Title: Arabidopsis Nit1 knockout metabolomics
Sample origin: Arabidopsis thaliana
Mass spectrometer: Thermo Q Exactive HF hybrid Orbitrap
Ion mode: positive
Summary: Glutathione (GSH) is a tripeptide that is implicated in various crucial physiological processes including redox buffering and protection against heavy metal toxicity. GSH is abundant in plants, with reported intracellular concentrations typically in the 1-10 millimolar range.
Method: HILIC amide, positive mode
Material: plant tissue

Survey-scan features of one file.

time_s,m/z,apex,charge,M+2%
530,132.9823,4.3e6,-,-
530,433.2648,2.6e6,-,-
530,132.3997,1.1e6,-,-
530,130.3187,1.1e6,-,-
531,130.7165,3.3e6,-,-
531,524.5083,2.3e6,-,-
531,98.9843,2.0e6,-,-
531,73.0637,1.4e6,-,-
531,577.4692,1.2e6,-,-
531,290.1351,1.1e6,-,-
531,115.0997,2.1e6,-,-
532,333.2726,2.9e6,-,-
532,129.3151,2.3e6,-,-
532,66.0684,4.0e6,-,-
532,180.0322,1.1e6,-,-
532,162.0763,8.0e6,-,-
533,180.0869,7.4e6,1,-
533,131.1592,1.6e6,-,-
533,217.0823,1.4e6,-,-
534,100.0758,7.6e6,-,-
534,348.0709,6.7e6,1,-
534,233.1611,2.3e6,-,-
534,439.2513,1.0e6,-,-
535,301.1147,5.0e6,1,-
535,287.1354,4.2e6,1,-
535,204.1478,1.6e6,-,-
535,170.0926,3.6e6,-,-
535,151.6257,2.2e6,-,-
535,172.0718,1.2e6,-,-
535,100.0758,7.0e6,-,-
535,161.1399,5.2e6,1,-
535,187.1444,1.8e6,-,-
536,234.0976,1.9e6,-,-
536,258.1105,7.6e6,1,-
536,252.1081,5.6e6,-,-
536,282.1187,3.7e6,1,-
536,198.0892,2.4e6,1,-
536,296.1345,2.2e6,1,-
536,256.1295,1.9e6,-,-
537,130.0501,7.0e6,1,-
537,353.1559,4.6e6,1,-
537,106.0500,2.6e6,-,-
537,286.1137,2.4e6,-,-
537,296.0980,1.7e6,-,-
537,168.9899,3.1e6,-,-
537,338.1087,2.7e6,-,-
537,288.0653,1.5e6,-,-
538,251.0700,1.7e6,-,-
538,218.1138,9.9e5,-,-
538,100.0758,7.3e6,-,-
538,74.0965,2.1e6,-,-
538,141.0005,1.8e6,-,-
538,170.0578,7.6e6,1,-
538,205.0822,6.9e6,1,-
538,231.0979,6.2e6,1,-
538,325.0436,2.9e6,1,-
538,321.1297,1.1e6,1,-
539,156.0422,2.3e6,-,-
539,309.1128,2.0e6,-,-
539,102.0551,1.7e6,-,-
539,74.0602,1.4e6,-,-
539,288.2286,1.0e6,-,-
539,212.1050,1.0e6,-,-
540,219.1706,3.5e6,-,-
540,339.1085,3.4e6,-,-
540,746.2360,1.4e6,1,-
540,258.1452,3.1e6,1,-
541,61.0219,1.3e6,-,-
541,245.0901,1.1e6,-,-
541,193.1318,5.1e6,2,-
541,187.0712,3.7e6,-,-
542,188.1507,3.6e6,-,-
542,183.3871,2.0e6,-,-
542,184.7637,1.9e6,-,-
542,314.1954,1.4e6,-,-
542,206.1522,9.1e6,2,-
542,353.1241,5.5e6,-,-
542,88.0758,4.4e6,-,-
542,206.0553,3.3e6,-,-
542,222.0294,1.8e6,-,-
542,250.0386,1.1e6,-,-
543,184.0860,4.3e6,-,-
543,550.2060,4.1e6,-,-
543,91.7829,2.3e6,-,-
543,184.0914,1.9e6,-,-
543,91.7847,1.5e6,-,-
543,233.1611,6.9e6,1,-
543,100.0758,6.7e6,-,-
543,104.1071,1.5e6,-,-
543,183.3906,1.2e6,-,-
543,184.7602,1.2e6,-,-
543,124.9999,4.5e6,-,-
543,304.1508,1.9e6,-,-
544,189.1732,1.5e6,-,-
544,185.0709,4.8e6,-,-
544,91.0582,4.7e6,-,-
544,136.0574,3.4e6,-,-
544,119.0532,3.1e6,-,-
544,181.0599,2.3e6,-,-
544,135.0420,2.2e6,-,-
544,187.1626,2.1e6,-,-
544,171.1494,1.3e6,-,-
545,86.0965,2.1e6,-,-
545,70.0289,1.1e6,-,-
545,274.1116,1.5e6,-,-
546,238.0382,7.7e6,1,4
546,162.0762,2.0e6,-,-
546,323.1090,1.4e6,-,-
546,315.8795,1.1e6,-,-
546,261.0544,1.0e6,-,-
546,77.2806,8.7e6,-,-
546,72.0809,7.2e6,-,-
546,77.2820,5.4e6,-,-
546,300.1195,5.4e6,1,-
546,180.0869,2.3e6,-,-
546,359.2279,2.0e6,-,-
546,60.0559,2.0e6,-,-
546,219.0978,1.9e6,-,-
546,260.1972,1.9e6,-,-
546,225.0870,1.6e6,-,-
546,282.1185,1.5e6,-,-
546,233.6551,1.4e6,-,-
546,97.0762,1.1e6,-,-
546,77.5315,1.0e6,-,-
547,66.0684,4.4e6,-,-
547,163.0714,1.6e6,-,-
547,129.3132,9.7e5,-,-
547,98.9843,6.2e6,-,-
547,172.1207,4.8e6,2,-
548,343.2342,3.3e6,1,-
548,174.1603,2.8e6,-,-
548,142.0265,6.2e6,-,-
548,226.6470,1.0e6,-,-
549,358.2106,1.1e6,-,-
549,188.1506,1.0e6,-,-
549,342.1399,5.1e6,1,19
549,252.1079,4.3e6,-,-
549,360.1503,2.0e6,-,-
549,270.1005,1.3e6,-,-
549,130.0864,5.9e6,-,-
549,88.0758,4.8e6,-,-
549,337.1610,2.1e6,-,-
549,266.0876,1.6e6,-,-
550,321.1296,4.1e6,-,-
550,276.1192,2.7e6,-,-
550,278.1065,1.1e6,-,-
550,192.3786,1.1e6,-,-
550,186.0202,9.7e5,-,-
550,100.0758,7.1e6,-,-
550,190.1575,5.6e6,-,-
550,84.0809,2.8e6,-,-
550,233.1611,2.2e6,-,-
550,184.0818,1.5e6,-,-
551,128.0707,5.3e6,1,-
551,259.0928,5.0e6,-,-
551,184.0280,1.8e6,-,-
551,238.0923,7.3e6,1,-
551,102.0551,1.4e6,-,-
551,395.1303,1.3e6,-,-
552,360.0702,1.5e6,-,-
552,124.0961,1.4e6,-,-
552,244.1660,1.1e6,-,-
553,434.1873,4.9e6,1,-
553,232.0817,1.8e6,-,-
553,417.1606,1.4e6,-,-
553,255.1077,1.2e6,-,-
553,256.0853,5.7e6,1,-
553,177.0872,1.4e6,-,-
554,293.0983,4.9e6,1,-
554,77.5266,2.9e6,-,-
554,89.1074,2.2e6,-,-
554,77.5281,1.8e6,-,-
554,256.1295,1.7e6,-,-
554,274.0922,1.4e6,-,-
554,288.1194,1.2e6,-,-
554,313.1324,1.1e6,-,-
554,130.0500,6.2e6,-,-
554,260.1721,1.7e6,-,-
555,522.2035,1.0e6,-,-
555,89.1074,9.0e6,1,-
556,134.0449,8.3e6,-,-
556,100.0758,7.4e6,-,-
556,275.1353,5.1e6,1,-
556,338.1561,8.9e6,1,-
556,118.0864,3.1e6,-,-
556,204.0869,3.7e6,1,-
556,364.1176,1.6e6,-,-
557,89.1075,5.0e6,-,-
557,88.0758,5.4e6,-,-
557,263.1717,5.0e6,1,-
557,307.0964,3.9e6,-,-
557,295.0600,2.6e6,-,-
557,431.2619,1.4e6,1,-
558,84.0445,2.9e6,1,-
558,296.0300,2.3e6,-,-
558,465.2440,1.5e6,2,-
558,160.0792,1.4e6,1,-
558,276.1194,1.0e6,-,-
559,157.0745,1.9e6,1,-
559,165.0737,2.7e6,-,-
559,74.0238,1.6e6,-,-
559,347.1405,1.3e6,-,-
559,74.0602,2.8e6,-,-
559,111.0554,9.7e5,-,-
560,74.0965,2.1e6,-,-
561,118.0864,3.0e6,-,-
561,170.0926,7.9e6,1,-
561,302.0639,1.5e6,-,-
562,284.0533,1.3e6,-,-
562,343.1239,8.5e6,1,-
562,342.1400,8.3e6,1,-
562,147.0765,4.4e6,-,-
562,406.1461,3.9e6,1,-
562,263.0878,2.2e6,-,-
562,365.1058,2.0e6,-,-
562,388.1817,1.9e6,-,-
562,181.0708,1.7e6,-,-
562,259.1292,1.6e6,1,-
562,261.1198,1.4e6,-,-
562,378.1164,1.4e6,-,-
562,420.1631,1.3e6,-,-
562,476.1617,1.1e6,-,-
562,156.0701,1.1e6,-,-
562,156.0709,1.0e6,-,-
563,277.1510,3.9e6,1,-
563,217.1185,1.7e6,-,-
563,307.1980,6.4e6,1,-
563,116.0707,5.2e6,-,-
563,293.1822,1.5e6,-,-
563,248.1972,1.3e6,-,-
564,187.1262,1.3e6,-,-
564,158.0925,6.5e6,1,-
564,523.3434,3.7e6,1,-
564,70.0655,3.0e6,-,-
564,174.4821,2.8e6,-,-
564,175.7597,2.7e6,-,-
564,373.2448,2.5e6,-,-
564,114.1028,2.0e6,-,-
564,284.0802,1.2e6,-,-
564,87.3059,1.1e6,-,-
564,157.1085,1.1e6,-,-
565,130.0977,6.8e6,-,-
565,197.1015,1.0e6,-,-
565,177.9853,1.8e6,-,-
565,191.0663,1.5e6,-,-
565,172.3215,1.8e6,-,-
565,175.7564,1.2e6,-,-
566,175.1262,7.5e6,-,-
566,207.0055,2.4e6,-,-
566,278.0641,1.8e6,-,-
566,132.1326,1.4e6,-,-
566,261.0375,1.3e6,-,-
566,225.0162,1.2e6,-,-
566,175.1385,9.9e5,-,-
567,243.0268,5.7e6,-,-
567,175.1121,5.1e6,-,-
567,146.1654,2.6e6,-,-
567,175.1042,2.6e6,-,-
567,306.2027,2.0e6,1,-
567,205.1300,1.9e6,-,-
567,112.0871,1.6e6,-,-
567,174.4853,1.2e6,-,-
567,260.0535,1.4e6,-,-
567,218.1504,1.1e6,-,-
567,191.1394,1.1e6,-,-
568,307.1615,2.9e6,-,-
568,325.1134,2.3e6,1,-
568,85.0285,2.0e6,-,-
568,145.0497,2.0e6,-,-
568,343.1240,1.8e6,-,-
568,127.0392,1.8e6,-,-
568,97.0286,1.7e6,-,-
568,163.0603,1.2e6,-,-
568,337.1973,3.4e6,1,-
568,342.1401,2.5e6,-,-
568,415.2558,1.3e6,-,-
568,130.0865,1.1e6,-,-
568,244.0932,6.5e6,1,-
568,275.0530,1.7e6,-,-
569,246.1816,1.9e6,-,-
569,84.0809,3.1e6,1,-
569,276.1195,2.7e6,1,-
569,221.1499,1.9e6,-,-
570,355.1552,2.6e6,1,-
570,284.0803,1.4e6,-,-
570,786.1655,1.3e6,1,-
570,129.1024,1.3e6,-,-
571,304.2234,2.0e6,-,-
571,289.1510,1.7e6,1,-
571,351.1881,1.9e6,1,-
571,367.1398,1.0e6,-,-
571,318.2029,2.6e6,1,-
572,70.0653,2.1e6,-,-
572,100.0758,7.2e6,-,-
573,393.2350,2.4e6,1,-
573,102.0551,7.5e6,-,-
573,134.1006,6.8e6,1,-
573,70.0653,4.6e6,1,-
573,296.0981,3.8e6,1,-
573,130.0501,3.1e6,-,-
573,84.0445,2.1e6,-,-
573,278.0873,1.2e6,-,-
573,134.0944,1.0e6,-,-
574,130.0865,5.8e6,-,-
574,98.9843,2.8e6,-,-
574,273.1197,2.3e6,1,-
574,146.0814,1.8e6,-,-
574,260.1552,1.5e6,2,-
574,246.1564,1.4e6,-,-
574,278.0640,2.3e6,1,-
574,301.2239,2.2e6,1,-
575,411.2720,5.5e6,1,-
575,264.1082,2.6e6,1,-
575,247.1404,3.5e6,1,-
575,237.0161,2.3e6,1,-
575,219.0056,2.2e6,1,-
575,246.0975,1.8e6,-,-
575,375.1989,1.3e6,-,-
576,275.1241,7.3e6,1,-
576,138.0894,2.5e6,-,-
576,273.0373,1.6e6,1,-
576,129.0842,9.6e5,-,-
577,424.1026,3.7e6,1,-
577,262.1037,3.3e6,1,-
577,221.0771,1.0e6,-,-
577,204.1346,2.6e6,1,-
577,358.1615,2.3e6,1,-
577,74.0965,2.2e6,-,-
577,73.2939,1.5e6,-,-
577,219.1342,1.2e6,-,-
577,435.1371,1.0e6,-,-
578,378.1158,1.2e6,1,-
579,321.1409,1.4e6,1,-
579,285.0697,1.0e6,-,-
579,88.0758,5.8e6,-,-
579,102.0551,4.9e6,-,-
579,84.0445,2.3e6,-,-
579,118.0653,1.6e6,-,-
579,360.1505,6.1e6,1,-
579,471.1827,4.5e6,1,5
579,74.0965,2.2e6,-,-
579,258.1105,2.0e6,1,-
579,538.1280,1.6e6,1,-
579,106.0500,1.5e6,-,-
579,327.1854,1.5e6,-,-
579,119.0817,1.4e6,-,-
579,343.1241,1.4e6,-,-
580,286.1402,4.3e6,1,-
580,221.1136,1.6e6,-,-
580,359.1752,1.6e6,1,17
581,332.5622,7.4e6,2,-
581,123.0554,5.7e6,1,-
581,421.1216,5.0e6,1,7
581,136.0620,1.5e6,-,-
581,315.1854,1.2e6,1,-
581,184.0637,9.8e5,-,-
581,248.0880,1.4e6,-,-
581,298.0972,1.3e6,-,-
581,109.0285,1.2e6,-,-
581,283.1867,1.1e6,-,-
582,130.0501,7.0e6,-,-
582,249.0545,1.0e6,-,-
582,310.1330,1.0e6,-,-
582,102.0551,3.8e6,-,-
582,295.1140,3.1e6,1,-
582,401.0615,2.3e6,-,-
582,290.0987,1.3e6,-,-
582,235.0928,1.3e6,-,-
582,258.1452,1.3e6,2,-
583,521.0674,8.2e6,1,4
583,309.1296,7.8e6,-,-
583,207.0056,7.5e6,1,-
583,109.0286,2.2e6,1,-
583,84.0445,2.0e6,-,-
583,310.1137,1.9e6,1,-
583,268.1031,1.4e6,-,-
583,265.0922,1.4e6,-,-
583,306.0952,1.3e6,-,-
583,444.1035,1.3e6,1,-
583,472.1667,1.2e6,1,-
583,273.1435,1.1e6,2,-
583,503.0569,9.9e5,-,-
583,455.1512,1.5e6,-,-
583,260.0534,1.0e6,-,-
584,332.1456,5.7e6,1,-
584,277.1398,4.9e6,1,-
584,200.0321,2.0e6,-,-
584,306.6542,1.9e6,2,-
584,248.1244,1.7e6,-,-
584,118.0653,1.7e6,-,-
584,293.0983,1.7e6,-,-
584,293.1169,1.4e6,1,-
585,374.1298,6.6e6,1,5
585,100.0758,7.0e6,-,-
585,595.1040,2.9e6,1,-
585,380.1321,2.2e6,-,-
585,83.7667,1.6e6,-,-
585,344.1457,1.5e6,1,-
585,669.1411,1.5e6,-,-
585,308.0770,1.2e6,2,-
